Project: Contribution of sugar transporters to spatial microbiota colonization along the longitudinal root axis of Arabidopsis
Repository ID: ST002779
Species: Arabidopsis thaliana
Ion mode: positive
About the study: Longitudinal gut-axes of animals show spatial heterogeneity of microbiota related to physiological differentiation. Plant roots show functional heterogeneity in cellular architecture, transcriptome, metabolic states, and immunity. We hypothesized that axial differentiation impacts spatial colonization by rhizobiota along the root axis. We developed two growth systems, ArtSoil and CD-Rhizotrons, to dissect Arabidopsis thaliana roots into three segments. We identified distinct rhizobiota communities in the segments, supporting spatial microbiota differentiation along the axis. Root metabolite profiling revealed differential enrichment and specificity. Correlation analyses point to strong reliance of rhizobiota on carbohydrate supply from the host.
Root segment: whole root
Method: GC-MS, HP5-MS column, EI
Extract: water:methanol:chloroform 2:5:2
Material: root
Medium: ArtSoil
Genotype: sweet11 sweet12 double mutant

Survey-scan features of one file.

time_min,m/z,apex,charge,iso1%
14.75,279.1,1.8e4,1,20
14.75,215.1,1.8e4,-,-
14.75,464.2,1.8e4,1,39
14.75,202.1,1.7e4,-,-
14.75,116.1,1.7e4,-,-
14.75,128.1,1.7e4,-,-
14.75,344.2,1.6e4,-,-
14.75,247.1,1.6e4,-,-
14.75,256.1,1.6e4,-,-
14.75,115.0,1.5e4,-,-
14.75,302.1,1.5e4,-,-
14.75,245.1,1.5e4,-,-
14.76,332.1,1.5e4,-,-
14.91,319.2,6.1e5,1,30
14.91,205.1,4.2e5,1,20
14.91,73.1,3.7e5,1,9
14.91,147.1,3.1e5,1,16
14.91,160.1,1.9e5,1,19
14.91,217.1,1.6e5,1,24
14.91,103.1,1.3e5,1,11
14.91,157.0,7.3e4,1,16
14.91,129.1,6.6e4,-,-
14.91,133.0,6.2e4,1,16
14.91,229.1,5.7e4,-,-
14.91,117.0,5.2e4,1,11
14.91,204.1,4.9e4,-,-
14.91,189.1,4.8e4,-,-
14.91,233.1,2.9e4,-,-
14.91,307.1,2.7e4,1,31
14.91,89.0,2.4e4,1,12
14.91,277.1,2.4e4,-,-
14.91,191.1,2.1e4,1,18
14.91,291.1,2.1e4,1,32
14.91,305.1,1.9e4,-,-
14.91,131.0,1.8e4,-,-
14.91,201.1,1.7e4,-,-
14.91,230.1,1.7e4,-,-
14.91,235.1,1.6e4,1,20
15.13,281.0,1.1e5,1,28
15.13,73.1,8.7e4,1,11
15.13,221.1,6.1e4,1,25
15.13,429.1,4.6e4,1,47
15.13,355.1,4.4e4,1,38
15.13,341.0,3.7e4,1,34
15.13,207.0,3.2e4,1,25
15.13,415.1,2.1e4,1,41
15.13,505.2,1.7e4,1,35
15.14,503.2,4.7e4,1,48
15.17,217.1,1.8e4,1,20
15.33,73.1,4.1e4,1,11
15.34,204.1,8.1e4,1,21
15.34,191.1,3.8e4,1,18
15.34,217.1,3.3e4,1,26
15.44,293.2,4.0e4,1,25
15.55,217.1,1.7e4,1,21
15.55,292.1,2.3e4,1,32
15.55,319.1,1.6e4,1,31
15.63,313.3,9.0e5,1,25
15.63,117.0,6.6e5,1,10
15.63,73.1,3.6e5,1,10
15.63,132.0,3.6e5,-,-
15.63,75.0,2.8e5,1,7
15.63,129.0,2.7e5,1,13
15.63,145.1,2.3e5,1,13
15.63,131.0,1.1e5,-,-
15.63,201.1,7.8e4,1,18
15.63,133.1,7.3e4,-,-
15.63,285.2,4.9e4,1,26
15.63,269.2,4.8e4,1,24
15.63,69.1,4.7e4,-,-
15.63,116.1,3.4e4,-,-
15.63,83.1,3.2e4,-,-
15.63,97.1,3.0e4,-,-
15.63,95.1,2.9e4,-,-
15.63,185.1,2.9e4,1,18
15.63,187.1,2.8e4,-,-
15.63,159.1,2.6e4,1,19
15.63,98.1,2.6e4,-,-
15.63,81.1,2.4e4,-,-
15.63,243.2,2.4e4,1,24
15.63,143.0,2.3e4,-,-
15.63,134.0,2.0e4,-,-
15.63,67.1,1.8e4,-,-
15.63,229.1,1.8e4,-,-
15.63,171.1,1.7e4,1,20
15.63,111.1,1.6e4,-,-
15.63,257.2,1.6e4,1,28
15.63,72.1,1.6e4,-,-
15.63,71.1,1.5e4,-,-
15.64,328.3,8.6e4,1,26
16.24,305.1,1.2e5,1,28
16.24,217.1,1.0e5,1,21
16.24,318.2,6.3e4,-,-
16.24,191.1,5.4e4,1,19
16.24,265.1,2.7e4,1,28
16.24,319.1,2.6e4,-,-
16.24,204.1,2.3e4,-,-
16.26,73.1,8.0e4,1,10
16.26,221.1,7.0e4,1,25
16.26,207.0,3.3e4,1,21
16.27,355.1,1.6e5,1,36
16.27,281.0,7.4e4,1,29
16.27,429.1,2.5e4,1,42
16.27,341.0,2.3e4,1,36
16.27,415.1,1.7e4,1,38
16.27,503.2,1.5e4,1,49
16.86,73.1,3.6e4,-,-
16.86,81.1,1.9e4,-,-
16.86,67.1,1.7e4,-,-
16.86,262.2,1.6e4,1,18
16.86,95.1,1.5e4,-,-
16.87,337.2,3.1e4,1,28
16.89,117.0,1.9e4,-,-
16.89,339.3,1.8e4,1,27
16.91,314.3,1.7e4,1,26
16.92,79.1,3.5e4,-,-
16.92,95.1,2.1e4,-,-
16.92,93.1,1.6e4,-,-
16.92,129.0,1.6e4,-,-
16.92,108.1,1.5e4,-,-
16.99,357.2,2.1e4,1,34
17.05,71.1,1.7e4,-,-
17.06,341.3,7.8e5,1,27
17.06,117.0,5.7e5,1,10
17.06,132.0,3.3e5,-,-
17.06,73.1,3.0e5,1,11
17.06,129.0,2.3e5,1,14
17.06,75.0,2.3e5,1,8
17.06,145.1,2.3e5,1,14
17.06,356.3,1.1e5,1,28
17.06,131.0,8.3e4,-,-
17.06,201.1,8.2e4,1,20
17.06,133.1,7.2e4,-,-
17.06,313.2,5.0e4,1,26
17.06,297.3,4.6e4,1,25
17.06,69.1,4.5e4,-,-
17.06,83.1,3.1e4,-,-
17.06,97.1,3.1e4,-,-
17.06,116.0,3.0e4,-,-
17.06,257.2,2.9e4,1,25
17.06,185.1,2.9e4,1,16
17.06,187.1,2.8e4,-,-
17.06,95.1,2.7e4,-,-
17.06,159.1,2.5e4,1,15
17.06,81.1,2.3e4,-,-
17.06,98.1,2.3e4,-,-
17.06,143.0,2.2e4,-,-
17.06,134.0,1.9e4,-,-
17.06,111.1,1.8e4,-,-
17.06,171.1,1.7e4,1,16
17.06,67.1,1.6e4,-,-
17.06,271.2,1.5e4,1,23
17.09,211.0,2.7e4,1,16
17.09,191.1,1.5e4,1,21
17.10,299.1,4.3e4,1,27
17.10,227.0,3.8e4,1,21
17.10,315.1,2.7e4,1,29
17.10,243.1,2.3e4,1,24
17.12,242.1,2.1e4,-,-
17.12,156.1,1.5e4,-,-
17.12,414.2,6.4e4,1,37
17.29,355.1,1.2e5,1,36
17.29,429.1,1.2e5,1,43
17.29,221.1,8.5e4,1,23
17.29,73.1,8.2e4,1,9
17.29,281.0,6.9e4,1,27
17.29,207.0,4.3e4,1,22
17.29,431.1,3.5e4,1,29
17.29,341.0,2.7e4,1,32
17.29,295.1,2.2e4,1,33
17.91,73.1,3.1e4,1,10
17.92,299.1,2.3e4,1,27
17.92,387.1,2.1e4,1,37
18.24,281.0,8.7e4,1,30
18.24,221.1,8.4e4,1,26
18.24,73.1,8.4e4,1,9
18.24,207.0,4.9e4,1,23
18.24,341.0,2.7e4,1,35
18.24,295.1,2.5e4,1,32
18.24,148.1,1.7e4,-,-
18.24,355.1,8.3e4,1,37
18.24,429.1,8.2e4,1,42
18.24,503.2,4.0e4,1,47
19.01,204.1,3.0e4,1,23
19.04,217.1,1.9e4,1,26
19.13,147.1,1.1e5,1,17
19.13,221.1,1.0e5,1,23
19.13,281.0,9.2e4,1,29
19.13,73.1,8.3e4,1,9
19.13,207.0,5.6e4,1,22
19.13,431.1,2.0e4,1,36
19.13,267.0,1.6e4,1,28
19.13,355.1,1.3e5,1,37
19.13,429.1,6.7e4,1,41
19.13,295.1,3.2e4,1,31
19.13,503.2,3.2e4,1,50
19.13,341.0,2.7e4,1,34
19.13,415.0,1.5e4,1,40
19.51,186.1,1.9e4,1,19
19.96,217.1,7.6e5,1,23
19.96,73.1,5.7e5,1,9
19.96,147.1,3.8e5,1,16
19.96,271.1,3.0e5,1,24
19.96,169.1,2.4e5,1,15
19.96,103.1,1.7e5,1,10
19.96,243.1,1.6e5,1,23
19.96,129.0,1.6e5,1,14
19.96,191.1,1.2e5,1,18
19.96,204.1,7.1e4,-,-
19.96,331.2,6.9e4,1,34
19.96,205.1,6.8e4,-,-
19.96,230.1,6.3e4,-,-
19.96,189.1,5.5e4,1,23
19.96,257.1,4.8e4,1,22
19.96,229.1,4.7e4,-,-
19.96,133.0,4.6e4,1,16
19.96,117.0,4.2e4,1,12
19.96,231.1,4.1e4,-,-
19.96,157.0,3.8e4,1,17
19.96,143.0,2.8e4,1,16
19.96,259.1,2.6e4,1,23
19.96,155.0,2.5e4,-,-
19.96,203.1,2.3e4,-,-
19.96,345.1,2.3e4,1,33
19.96,215.1,2.3e4,-,-
19.96,291.1,2.2e4,-,-
19.96,247.1,1.6e4,1,22
19.96,306.1,1.5e4,-,-
19.96,361.2,2.4e6,1,33
19.96,437.2,3.9e5,1,40
19.96,355.1,1.7e5,1,34
19.96,451.3,1.6e5,1,40
19.96,221.1,1.5e5,1,23
19.96,319.2,1.4e5,-,-
19.96,281.0,1.1e5,1,28
19.96,207.0,7.9e4,1,23
19.96,320.2,5.4e4,-,-
19.96,295.1,4.6e4,1,31
19.96,305.1,2.8e4,-,-
19.96,321.1,2.4e4,1,26
19.96,450.2,1.8e4,-,-
19.96,206.1,1.8e4,-,-
19.96,347.1,1.7e4,1,35
19.97,429.1,1.3e5,1,44
19.97,341.0,3.4e4,1,34
19.97,503.2,2.7e4,1,52
19.97,369.1,2.2e4,1,39
19.97,267.0,1.9e4,1,25
19.97,415.1,1.6e4,1,43
19.97,401.0,1.5e4,1,39
20.02,239.2,1.4e4,1,19
20.11,239.2,1.9e4,1,21
20.58,185.1,4.4e4,1,11
20.67,361.2,1.5e4,1,35
20.67,204.1,2.0e4,1,23
20.74,355.1,1.1e5,1,37
20.74,147.0,1.0e5,1,15
20.74,221.1,9.8e4,1,24
20.74,281.0,8.7e4,1,29
20.74,73.1,7.1e4,1,10
20.74,295.1,3.5e4,1,30
20.74,341.0,2.7e4,1,37
20.74,369.1,1.7e4,1,37
20.74,267.0,1.5e4,1,27
20.74,429.1,8.6e4,1,44
20.74,503.2,3.0e4,1,51
21.12,267.2,2.2e4,1,21
21.19,267.2,2.3e4,1,22
21.21,148.0,1.9e4,-,-
21.40,204.1,2.9e4,-,-
21.40,239.1,1.6e4,1,16
21.40,217.1,1.5e4,-,-
21.47,221.1,9.1e4,1,23
21.47,281.0,7.8e4,1,27
21.47,73.1,6.3e4,1,11
21.47,295.1,3.1e4,1,32
21.47,148.1,1.5e4,-,-
21.47,355.1,9.5e4,1,36
21.47,429.1,6.5e4,1,40
21.47,503.1,2.6e4,1,52
21.47,341.0,2.3e4,1,34
21.47,369.1,1.6e4,1,36
21.61,204.1,3.2e4,1,23
21.62,217.1,1.5e4,-,-
21.95,73.1,8.3e4,1,10
21.95,324.2,7.6e4,1,28
21.95,361.2,6.9e4,1,30
21.95,217.1,6.2e4,1,24
21.95,129.1,2.2e4,-,-
21.95,169.0,2.2e4,1,17
21.95,243.1,2.0e4,1,26
21.95,271.1,2.0e4,1,28
21.95,103.0,2.0e4,1,12
21.95,450.2,1.5e4,1,39
21.99,204.1,1.4e5,1,22
21.99,191.0,3.0e4,1,21
22.15,354.2,1.5e4,-,-
22.15,217.1,1.5e4,-,-
22.15,73.1,6.1e4,1,12
22.15,221.1,7.9e4,1,24
22.15,355.1,7.9e4,1,37
22.15,281.0,6.9e4,1,30
22.15,429.1,5.4e4,1,43
22.15,295.1,2.7e4,1,32
22.15,341.0,2.2e4,1,34
22.15,369.1,1.4e4,1,36
22.16,503.2,1.9e4,1,49
22.75,217.1,1.6e4,-,-
22.88,281.0,4.7e4,1,27
22.88,221.1,4.5e4,1,24
22.88,355.1,4.2e4,1,35
22.88,73.1,3.6e4,-,-
22.88,429.1,3.1e4,1,41
22.88,295.1,1.6e4,1,30
23.06,297.1,1.8e4,1,27
23.52,83.1,2.1e4,1,13
23.52,129.0,1.6e4,-,-
23.52,255.2,1.5e4,1,27
23.71,221.1,2.9e4,1,23
23.71,355.1,2.7e4,1,33
23.71,429.1,1.8e4,1,43
23.92,105.1,2.4e4,-,-
23.92,69.1,1.7e4,-,-
23.92,71.1,1.7e4,1,12
23.92,93.1,1.6e4,-,-
23.93,129.1,1.0e5,1,16
23.93,357.4,1.0e5,1,28
23.93,381.4,4.4e4,1,31
23.93,73.1,3.7e4,-,-
23.93,95.1,3.5e4,-,-
23.93,121.1,3.5e4,-,-
23.93,145.1,3.5e4,-,-
23.93,255.2,3.2e4,1,22
23.93,356.3,3.1e4,-,-
23.93,119.1,3.0e4,-,-
23.93,107.1,2.9e4,-,-
23.93,133.1,2.9e4,-,-
23.93,159.1,2.7e4,-,-
23.93,81.1,2.5e4,1,12
23.93,161.1,2.4e4,-,-
23.93,109.1,2.4e4,-,-
23.93,135.1,2.1e4,-,-
23.93,163.1,2.1e4,1,18
23.93,275.3,2.0e4,1,24
23.93,160.1,1.9e4,-,-
23.93,217.1,1.9e4,1,24
23.93,143.1,1.8e4,-,-
23.93,149.1,1.8e4,1,18
23.93,213.1,1.7e4,-,-
23.93,120.1,1.7e4,-,-
23.93,85.1,1.6e4,1,9
23.93,91.1,1.5e4,-,-
23.93,396.4,1.1e5,1,34
23.93,486.5,4.5e4,1,40
24.68,73.1,3.1e4,-,-
24.68,355.1,1.6e4,1,39
24.68,221.1,1.9e4,-,-
24.68,361.2,5.2e4,1,34
24.68,217.1,2.8e4,1,25
24.69,204.1,1.8e4,-,-
